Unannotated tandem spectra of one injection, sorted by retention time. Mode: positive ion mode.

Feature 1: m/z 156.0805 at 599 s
84.958 (21), 97.989 (27), 98.064 (30), 98.977 (22), 102.948 (29), 108.957 (23), 110.068 (23), 113.999 (28), 114.975 (22), 115.962 (37), 116.971 (52), 117.979 (19), 125.987 (31), 132.009 (29), 135.046 (26), 139.965 (23), 143.963 (26), 156.079 (100)

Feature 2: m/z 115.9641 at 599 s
74.938 (15), 77.946 (10), 92.950 (10), 93.094 (2), 94.010 (11), 97.995 (10), 98.964 (10), 98.993 (8), 100.038 (16), 104.010 (13), 115.965 (100)

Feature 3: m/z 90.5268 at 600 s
78.000 (8), 79.018 (100), 79.999 (6), 80.996 (6), 81.963 (8), 83.998 (6), 87.005 (36), 88.005 (42), 88.024 (99), 89.002 (33), 89.021 (8)

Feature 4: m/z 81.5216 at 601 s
75.010 (5), 79.018 (100)

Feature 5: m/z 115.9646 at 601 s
74.944 (6), 91.949 (22), 95.046 (6), 97.975 (35), 97.995 (35), 98.964 (27), 99.054 (24), 102.949 (23), 106.919 (8), 106.952 (22), 108.961 (50), 113.963 (27), 115.965 (100)

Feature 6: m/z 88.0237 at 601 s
76.999 (55), 77.024 (57), 77.999 (100), 80.000 (61), 82.997 (92), 86.003 (57)

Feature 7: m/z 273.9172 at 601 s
145.096 (36), 170.928 (32), 174.891 (41), 178.894 (43), 204.938 (44), 209.103 (49), 218.877 (32), 226.109 (41), 226.884 (29), 228.858 (42), 228.997 (37), 230.171 (43), 232.928 (100), 246.865 (35), 250.937 (46), 258.100 (50), 272.066 (33), 272.149 (53)

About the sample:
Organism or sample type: Homo sapiens
Instrument: maXis
Preparation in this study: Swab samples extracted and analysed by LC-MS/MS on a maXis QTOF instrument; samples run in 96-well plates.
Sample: material: skin of right hand
Dataset: Amazon skin and environmental samples
